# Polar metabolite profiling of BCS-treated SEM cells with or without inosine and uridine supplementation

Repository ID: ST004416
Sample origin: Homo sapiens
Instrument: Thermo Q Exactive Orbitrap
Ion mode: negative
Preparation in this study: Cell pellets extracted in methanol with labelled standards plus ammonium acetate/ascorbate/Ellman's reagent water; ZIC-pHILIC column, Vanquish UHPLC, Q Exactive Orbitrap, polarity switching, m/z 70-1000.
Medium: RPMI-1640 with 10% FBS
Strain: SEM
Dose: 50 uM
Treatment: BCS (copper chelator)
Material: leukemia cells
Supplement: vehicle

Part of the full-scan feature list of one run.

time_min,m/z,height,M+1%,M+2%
2.03,878.977,1.1e6,-,-
2.03,122.992,1.1e6,-,-
2.03,154.997,9.0e5,-,-
2.03,849.610,7.9e5,-,-
2.03,289.024,7.3e5,-,-
2.03,227.998,5.1e5,-,-
2.03,763.208,4.5e5,-,-
2.05,94.226,1.6e6,-,-
2.05,124.000,1.4e6,-,-
2.05,821.578,1.2e6,-,-
2.05,185.970,1.1e6,-,-
2.05,337.013,1.0e6,-,-
2.05,506.978,9.2e5,-,-
2.05,108.004,8.8e5,-,-
2.05,744.557,8.7e5,-,-
2.05,334.001,7.7e5,-,-
2.05,760.518,7.7e5,-,-
2.05,164.019,7.5e5,-,-
2.05,279.160,4.8e5,-,-
2.05,812.547,4.7e5,-,-
2.07,350.013,1.3e6,-,-
2.07,179.018,1.2e6,-,-
2.07,135.031,7.6e5,-,-
2.07,819.562,6.5e5,-,-
2.07,751.552,5.6e5,-,-
2.07,225.011,5.5e5,-,-
2.09,363.978,7.8e5,-,-
2.09,675.103,6.3e5,-,-
2.09,880.972,4.2e5,-,-
2.09,868.987,4.1e5,-,-
2.10,336.327,1.6e6,-,-
2.10,498.289,1.3e6,-,-
2.10,171.140,1.3e6,-,-
2.10,210.041,1.2e6,-,-
2.10,763.564,1.0e6,-,-
2.10,742.542,9.4e5,-,-
2.10,135.987,7.4e5,-,-
2.10,790.554,7.3e5,-,-
2.10,230.995,6.0e5,-,-
2.10,270.207,4.5e5,-,-
2.10,147.031,4.2e5,-,-
2.10,117.021,4.2e5,-,-
2.12,766.544,1.6e6,44,-
2.12,547.963,1.4e6,-,-
2.12,297.153,1.2e6,-,-
2.12,833.990,1.1e6,-,-
2.12,682.014,1.1e6,-,-
2.12,750.549,1.0e6,-,-
2.12,108.004,8.4e5,-,-
2.12,717.394,3.7e5,-,-
2.14,336.021,1.5e6,-,-
2.14,423.221,1.1e6,-,-
2.14,226.009,7.7e5,-,-
2.14,673.369,4.7e5,-,-
2.14,154.049,3.1e5,-,-
2.16,143.109,1.5e6,-,-
2.16,153.993,1.4e6,-,-
2.16,229.017,9.2e5,-,-
2.16,750.195,5.0e5,-,-
2.16,499.292,4.2e5,-,-
2.16,99.009,4.1e5,-,-
2.16,269.212,3.8e5,-,-
2.18,482.254,4.5e5,-,-
2.18,185.119,2.5e5,-,-
2.20,205.160,1.1e6,-,-
2.20,350.014,9.7e5,-,-
2.20,293.176,9.6e5,-,-
2.20,822.583,5.5e5,-,-
2.20,884.542,5.5e5,-,-
2.20,221.082,4.6e5,-,-
2.20,337.331,3.7e5,-,-
2.22,129.094,1.1e6,-,-
2.22,254.698,6.3e5,-,-
2.22,844.576,4.4e5,-,-
2.22,236.039,4.0e5,-,-
2.22,193.053,3.6e5,-,-
2.22,348.000,2.7e5,-,-
2.24,212.076,1.2e6,-,-
2.24,847.595,9.1e5,-,-
2.24,135.031,7.3e5,-,-
2.24,274.003,6.4e5,-,-
2.24,334.095,4.3e5,-,-
2.26,171.104,8.8e5,-,-
2.26,289.102,8.3e5,-,-
2.26,448.306,7.9e5,-,-
2.26,836.549,5.5e5,-,-
2.26,485.992,5.0e5,-,-
2.26,81.046,4.0e5,-,-
2.28,214.146,1.3e6,-,-
2.28,276.011,1.2e6,-,-
2.28,226.182,9.1e5,-,-
2.30,241.145,5.6e5,-,-
2.30,243.160,4.6e5,-,-
2.30,269.248,4.0e5,-,-
2.31,258.171,4.8e5,-,-
2.31,869.580,4.2e5,-,-
2.31,106.996,4.0e5,-,-
2.33,422.941,5.9e5,-,-
2.33,748.533,4.5e5,-,-
2.33,835.536,3.8e5,-,-
2.33,226.010,3.5e5,-,-
2.33,191.021,3.2e5,-,-
2.35,94.226,9.7e5,-,-
2.35,152.986,8.8e5,-,-
2.35,422.768,7.9e5,-,-
2.35,154.997,6.6e5,-,-
2.35,423.043,6.0e5,-,-
2.35,423.234,5.4e5,-,-
2.35,860.615,3.7e5,-,-
2.35,200.003,3.2e5,-,-
2.35,256.156,3.2e5,-,-
2.35,214.182,3.2e5,-,-
2.35,185.155,2.8e5,-,-
2.35,629.341,2.6e5,-,-
2.37,423.226,5.9e5,-,-
2.37,438.991,5.5e5,-,-
2.37,379.046,5.4e5,-,-
2.37,849.610,4.9e5,-,-
2.37,165.042,4.6e5,-,-
2.37,879.981,3.3e5,-,-
2.37,85.004,2.2e5,-,-
2.39,277.029,1.1e6,-,-
2.39,135.031,7.7e5,-,-
2.39,471.032,4.9e5,-,-
2.39,745.562,3.9e5,-,-
2.39,89.024,3.8e5,-,-
2.39,176.036,2.6e5,-,-
2.41,125.989,1.3e6,-,-
2.41,623.981,6.3e5,-,-
2.41,279.992,4.5e5,-,-
2.41,126.997,4.0e5,-,-
2.41,275.008,3.5e5,-,-
2.41,743.545,3.5e5,-,-
2.41,157.088,3.4e5,-,-
2.41,127.986,3.3e5,-,-
2.41,765.531,3.2e5,-,-
2.41,182.029,2.8e5,-,-
2.41,348.037,2.5e5,-,-
2.43,161.037,1.3e6,-,-
2.43,192.013,1.2e6,-,-
2.43,141.984,5.7e5,-,-
2.43,201.973,4.7e5,-,-
2.43,206.005,4.0e5,-,-
2.43,185.083,3.9e5,-,-
2.43,199.098,2.2e5,-,-
2.43,391.023,1.9e5,-,-
2.45,705.002,8.9e5,52,-
2.45,365.990,4.6e5,-,-
2.45,872.605,2.8e5,-,-
2.45,153.024,2.6e5,-,-
2.45,71.889,1.7e5,-,-
2.47,519.068,1.4e6,-,-
2.47,192.068,8.5e5,-,-
2.47,152.986,6.6e5,-,-
2.47,536.095,5.2e5,-,-
2.47,200.130,3.7e5,-,-
2.47,79.957,2.4e5,-,-
2.49,379.204,6.7e5,-,-
2.49,213.965,6.5e5,-,-
2.49,350.016,5.0e5,-,-
2.49,112.989,3.0e5,-,-
2.49,226.110,1.9e5,-,-
2.49,312.291,1.6e5,-,-
2.51,649.987,3.6e5,-,-
2.51,334.095,2.3e5,-,-
2.51,187.062,2.2e5,-,-
2.53,135.031,9.6e5,-,-
2.53,108.004,5.0e5,-,-
2.53,520.072,4.2e5,-,-
2.53,137.026,3.0e5,-,-
2.53,736.178,2.4e5,-,-
2.53,888.572,2.1e5,-,-
2.53,153.992,2.1e5,-,-
2.53,182.988,2.0e5,-,-
2.53,96.009,1.9e5,-,-
2.53,154.049,1.4e5,-,-
2.54,243.180,8.9e5,-,-
2.54,422.958,7.5e5,-,-
2.54,381.981,3.9e5,-,-
2.54,378.967,3.6e5,-,-
2.54,166.055,3.3e5,-,-
2.54,716.527,2.9e5,-,-
2.54,211.098,2.7e5,-,-
2.54,673.369,2.4e5,-,-
2.54,528.272,2.2e5,-,-
2.54,171.067,2.2e5,-,-
2.54,156.997,2.2e5,-,-
2.54,201.114,1.9e5,-,-
2.56,260.530,6.1e5,-,-
2.56,471.534,2.6e5,-,-
2.56,843.565,2.4e5,-,-
2.56,229.145,2.1e5,-,-
2.56,187.099,1.8e5,-,-
2.56,227.017,1.8e5,-,-
2.58,101.061,2.8e5,-,-
2.58,236.039,2.4e5,-,-
2.58,172.959,2.3e5,-,-
2.58,75.009,1.9e5,-,-
2.58,294.179,1.9e5,-,-
2.60,648.983,8.8e5,-,-
2.60,190.055,6.5e5,-,-
2.60,172.992,4.4e5,-,-
2.60,423.220,3.2e5,-,-
2.60,151.041,2.6e5,-,-
2.60,269.131,2.5e5,-,-
2.60,226.009,2.5e5,-,-
2.60,143.073,2.3e5,-,-
2.62,129.021,4.8e5,-,-
2.62,106.996,2.8e5,-,-
2.62,71.890,2.5e5,-,-
2.62,276.011,2.4e5,-,-
2.62,172.000,2.3e5,-,-
2.62,866.560,2.3e5,-,-
2.64,350.012,2.4e5,-,-
2.64,584.357,1.9e5,-,-
2.64,278.983,1.3e5,-,-
2.66,186.114,8.9e5,-,-
2.66,227.129,2.1e5,-,-
2.66,159.104,2.0e5,-,-
2.66,257.140,1.5e5,-,-
2.66,230.995,1.3e5,-,-
2.68,170.003,5.9e5,-,-
2.68,93.035,2.0e5,-,-
2.68,101.025,1.9e5,-,-
2.68,74.025,1.1e5,-,-
2.70,115.041,2.4e5,-,-
2.70,109.042,2.0e5,-,-
2.70,310.003,1.8e5,-,-
2.70,177.032,1.5e5,-,-
2.70,183.103,1.4e5,-,-
2.72,91.022,4.4e5,-,-
2.72,422.760,2.7e5,-,-
2.74,397.948,5.4e5,-,-
2.74,181.993,3.7e5,-,-
2.74,178.052,2.8e5,-,-
2.74,413.942,1.9e5,-,-
2.74,185.156,1.5e5,-,-
2.74,135.972,1.1e5,-,-
2.76,222.982,1.5e6,-,-
2.76,366.970,8.0e5,-,-
2.76,149.999,4.9e5,-,-
2.76,161.990,3.2e5,-,-
2.76,734.008,3.1e5,-,-
2.76,768.553,2.9e5,-,-
2.76,71.890,2.0e5,-,-
2.76,850.614,1.3e5,-,-
2.77,121.031,1.6e6,8,-
2.77,147.021,5.5e5,-,-
2.77,136.995,3.7e5,-,-
2.77,892.576,1.9e5,-,-
2.77,181.017,1.3e5,-,-
2.79,144.031,1.6e5,-,-
2.79,137.037,1.6e5,-,-
2.81,806.560,2.0e5,-,-
2.81,165.998,1.2e5,-,-
2.83,353.049,1.6e6,23,-
2.83,83.014,1.1e6,-,-
2.83,150.003,4.5e5,-,-
2.83,122.008,2.7e5,-,-
2.85,446.970,4.7e5,-,-
2.85,462.900,1.9e5,-,-
2.85,195.004,1.8e5,-,-
2.87,153.989,4.0e5,-,-
2.87,442.932,1.9e5,-,-
2.87,269.212,1.6e5,-,-
2.89,80.965,1.2e6,-,-
2.89,165.021,1.8e5,-,-
2.89,122.004,1.4e5,-,-
2.91,151.982,1.0e6,-,-
2.91,426.700,2.7e5,-,-
2.91,183.013,2.6e5,-,-
2.91,216.933,2.6e5,-,-
2.91,113.026,2.2e5,-,-
2.93,294.960,1.6e6,-,-
2.93,854.887,1.5e6,32,29
2.93,293.968,1.2e6,-,-
2.93,153.989,5.8e5,-,-
2.93,170.011,4.7e5,-,-
2.95,151.965,7.0e5,-,-
2.95,274.984,6.7e5,-,-
2.95,106.737,4.4e5,-,-
2.95,448.919,4.2e5,-,-
2.95,307.112,4.1e5,-,-
2.97,114.970,1.4e6,-,-
2.97,152.973,9.3e5,-,-
2.97,135.031,9.2e5,-,-
2.97,707.144,8.4e5,-,-
2.97,184.970,5.3e5,-,-
2.99,825.913,6.5e5,-,-
3.00,92.014,7.0e5,-,-
3.02,156.967,1.0e6,-,-
3.04,152.985,1.3e6,-,-
3.04,262.989,6.2e5,-,-
3.06,394.915,1.2e6,-,-
3.06,152.983,1.1e6,-,-
3.08,257.955,1.4e6,-,-
3.08,128.965,1.3e6,-,-
3.08,261.958,1.2e6,-,-
3.08,395.022,7.3e5,-,-
3.10,153.989,1.5e6,-,-
3.12,381.970,1.0e6,-,-
3.12,212.966,6.7e5,-,-
3.12,200.957,6.2e5,-,-
3.14,155.977,1.4e6,-,-
3.14,153.008,8.5e5,-,-
3.14,155.964,7.5e5,-,-
3.14,257.938,6.8e5,-,-
3.14,84.975,6.4e5,-,-
3.16,395.015,1.3e6,-,-
3.16,278.983,1.2e6,-,-
3.16,229.955,9.4e5,-,-
3.16,109.985,9.2e5,-,-
3.16,319.970,8.8e5,-,-
3.18,818.971,1.6e6,-,-
3.18,167.989,1.2e6,-,-
3.18,139.030,6.8e5,-,-
3.22,218.104,1.5e6,-,-
3.22,259.963,1.5e6,-,-
3.22,154.994,1.1e6,-,-
3.23,261.989,1.6e6,-,-
3.23,168.047,1.1e6,-,-
3.23,141.986,1.1e6,-,-
3.25,92.998,1.0e6,-,-
3.27,197.007,1.3e6,-,-
3.35,146.008,1.0e6,-,-
3.37,219.983,1.6e6,-,-
3.37,261.989,1.2e6,-,-
3.37,139.031,1.1e6,-,-
3.43,197.992,1.6e6,-,-
3.45,167.989,1.6e6,-,-
3.46,199.992,1.4e6,-,-
3.46,217.983,1.1e6,-,-
3.48,201.997,1.1e6,-,-
3.50,175.976,1.1e6,-,-
3.52,823.915,1.5e6,-,-
3.58,202.014,1.2e6,-,-
3.60,88.106,1.5e6,-,-
3.64,194.012,1.0e6,-,-
3.69,174.015,1.5e6,-,-
3.69,219.983,1.3e6,-,-
3.73,126.987,1.0e6,-,-
3.75,198.015,1.3e6,-,-
3.77,242.005,1.3e6,-,-
3.81,201.997,1.2e6,-,-
4.00,76.748,1.4e6,-,-
4.04,138.944,1.5e6,-,-
4.15,307.129,1.6e6,-,-
4.15,155.990,1.5e6,-,-
4.19,233.986,1.3e6,-,-
4.27,246.985,1.5e6,-,-
4.27,157.012,1.4e6,-,-
4.29,126.969,1.6e6,-,-
4.31,151.995,1.5e6,-,-
4.31,88.218,1.2e6,-,-
4.33,198.015,1.6e6,-,-
4.33,138.970,1.3e6,-,-
4.50,176.985,1.6e6,-,-
4.52,76.748,1.3e6,-,-
4.58,175.977,1.5e6,-,-
4.60,259.963,1.6e6,-,-
4.63,108.004,1.5e6,-,-
4.67,198.015,1.6e6,-,-
4.73,246.985,1.4e6,-,-
4.77,88.218,1.5e6,-,-
4.84,170.993,1.2e6,-,-
4.86,200.984,1.5e6,-,-
4.88,138.944,1.4e6,-,-
4.92,259.963,1.5e6,-,-
4.92,137.106,1.3e6,-,-
4.92,175.983,1.2e6,-,-
4.92,198.987,9.6e5,-,-
4.94,427.939,1.5e6,-,-
4.98,277.990,1.3e6,-,-
4.98,88.218,7.1e5,-,-
5.02,492.931,9.7e5,-,-
5.04,257.950,1.2e6,-,-
5.04,155.990,6.9e5,-,-
5.06,140.052,1.0e6,-,-
5.06,154.961,7.6e5,-,-
5.07,175.026,1.2e6,-,-
5.07,154.059,6.4e5,-,-
5.09,139.031,7.0e5,-,-
5.09,122.995,6.1e5,-,-
5.11,152.985,1.6e6,-,-
5.11,154.994,8.4e5,-,-
5.11,721.160,8.2e5,-,-
5.11,155.977,7.1e5,-,-
5.11,138.944,6.2e5,-,-
5.13,218.991,6.2e5,-,-
5.13,98.994,6.1e5,-,-
5.15,229.975,8.0e5,-,-
5.15,310.977,7.7e5,-,-
5.17,257.955,1.6e6,-,-
5.19,207.983,1.0e6,-,-
5.21,410.959,8.2e5,-,-
5.25,492.932,1.6e6,-,-
5.25,245.971,8.3e5,-,-
5.27,593.982,1.1e6,-,-
5.27,380.985,8.3e5,-,-
5.27,283.987,7.9e5,-,-
